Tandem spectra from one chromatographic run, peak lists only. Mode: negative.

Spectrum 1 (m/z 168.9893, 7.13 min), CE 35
Mass       intensity
132.9498   707
149.9799   723
149.9869   839
150.0030   999
150.0099   859
150.0172   777

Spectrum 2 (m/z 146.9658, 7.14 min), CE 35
Mass       intensity
61.9881    999

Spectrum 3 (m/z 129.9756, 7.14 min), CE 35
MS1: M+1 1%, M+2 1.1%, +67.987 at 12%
Mass       intensity
61.9881    999

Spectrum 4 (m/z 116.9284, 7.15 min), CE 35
Mass       intensity
73.0291    219
77.0332    46
99.9255    999
116.9282   639

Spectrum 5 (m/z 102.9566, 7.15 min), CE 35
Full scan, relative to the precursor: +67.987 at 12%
Mass       intensity
68.6577    999
75.9383    733
82.4407    685
84.6604    667
86.4914    717

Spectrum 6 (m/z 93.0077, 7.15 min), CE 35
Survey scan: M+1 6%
Mass       intensity
51.5441    918
52.0334    819
52.6292    800
55.7126    999
58.4474    774
66.0288    733

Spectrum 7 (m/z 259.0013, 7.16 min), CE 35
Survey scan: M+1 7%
Mass       intensity
58.9586    209
61.9879    168
89.8763    111
96.9354    94
101.0314   132
102.9485   999
119.0920   98
125.1563   116
146.9386   607
154.9926   510
174.9986   320
191.9458   109
195.1914   124

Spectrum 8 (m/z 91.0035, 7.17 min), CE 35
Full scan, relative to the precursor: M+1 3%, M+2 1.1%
Mass       intensity
60.8104    984
73.3286    871
79.4676    873
82.7739    999

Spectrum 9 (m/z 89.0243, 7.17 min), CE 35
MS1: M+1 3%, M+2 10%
Mass       intensity
60.7500    107
64.9309    132
67.1299    120
89.0242    999

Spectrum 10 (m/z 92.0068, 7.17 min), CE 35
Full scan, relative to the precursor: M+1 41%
Mass       intensity
53.7306    922
58.5756    804
61.3556    954
64.0028    868
67.8975    999
73.8541    889
74.8998    924
83.3199    997

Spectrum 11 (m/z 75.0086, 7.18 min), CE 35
Mass       intensity
52.1670    150
75.0085    999

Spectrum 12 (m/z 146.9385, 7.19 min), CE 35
Mass       intensity
61.9881    999

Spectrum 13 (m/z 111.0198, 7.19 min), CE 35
Mass       intensity
66.9028    506
74.3277    556
111.0197   999

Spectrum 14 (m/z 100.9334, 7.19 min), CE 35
Mass       intensity
56.1047    963
67.2713    916
68.3166    975
69.7512    999
71.2862    880
88.7570    899

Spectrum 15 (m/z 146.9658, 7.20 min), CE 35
Mass       intensity
61.9881    999

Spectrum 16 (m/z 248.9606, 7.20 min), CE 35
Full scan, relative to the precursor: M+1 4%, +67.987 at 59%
Mass       intensity
67.0007    58
92.9195    119
102.0245   60
112.9854   999
131.9786   65
136.9095   142
136.9839   50
151.9830   52
178.0547   54
184.8859   58
200.9972   55

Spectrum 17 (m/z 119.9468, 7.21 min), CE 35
Mass       intensity
61.9881    999
64.0290    60
88.0828    58
104.9044   56

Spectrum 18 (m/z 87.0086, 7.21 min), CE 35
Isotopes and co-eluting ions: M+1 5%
Mass       intensity
61.8009    999
76.4967    974

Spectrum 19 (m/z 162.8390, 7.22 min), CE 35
Mass       intensity
52.0534    474
61.9879    839
108.0435   520
118.9921   843
135.1788   417
162.8388   999

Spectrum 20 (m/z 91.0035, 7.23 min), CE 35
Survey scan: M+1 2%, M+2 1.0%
Mass       intensity
55.8317    942
61.2767    999
81.1414    865
83.9517    801
84.9635    897

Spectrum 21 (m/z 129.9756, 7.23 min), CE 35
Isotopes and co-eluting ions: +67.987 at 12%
Mass       intensity
61.9881    999

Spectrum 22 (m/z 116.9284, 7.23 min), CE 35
Mass       intensity
59.0134    67
63.9858    51
73.0291    229
99.9255    999
116.9283   818

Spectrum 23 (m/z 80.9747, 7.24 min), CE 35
Mass       intensity
51.8976    999
52.4421    894
67.3277    854
69.4560    854
72.9569    859

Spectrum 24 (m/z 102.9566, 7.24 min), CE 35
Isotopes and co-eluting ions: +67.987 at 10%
Mass       intensity
51.8148    677
66.7958    778
70.2981    813
70.6958    763
73.8065    741
82.7077    775
85.4145    780
98.6770    999
101.0475   815

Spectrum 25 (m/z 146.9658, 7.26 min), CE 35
Mass       intensity
61.9881    999

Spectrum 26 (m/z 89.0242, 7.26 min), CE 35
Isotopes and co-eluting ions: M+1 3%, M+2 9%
Mass       intensity
59.8598    137
69.8502    149
71.4847    139
76.3145    152
76.8420    140
85.6404    148
89.0241    999

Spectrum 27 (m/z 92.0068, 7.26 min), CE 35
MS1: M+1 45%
Mass       intensity
51.2585    999
53.4266    896
66.3079    859
77.1992    820
77.6798    772
78.2753    904

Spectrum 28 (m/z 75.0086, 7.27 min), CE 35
Mass       intensity
54.0614    231
55.9591    236
61.8010    230
72.2968    238
75.0084    999

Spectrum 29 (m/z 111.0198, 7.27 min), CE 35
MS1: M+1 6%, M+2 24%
Mass       intensity
62.9944    517
69.9807    449
95.0404    459
111.0195   999

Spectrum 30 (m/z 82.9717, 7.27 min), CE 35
Mass       intensity
52.0452    948
62.4435    999
73.3125    890

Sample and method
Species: Vibrio cholerae
Mass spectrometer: Thermo Fusion Orbitrap
Sample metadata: strain: N16961 background; material: bacterial cells; method: rp neg
Title: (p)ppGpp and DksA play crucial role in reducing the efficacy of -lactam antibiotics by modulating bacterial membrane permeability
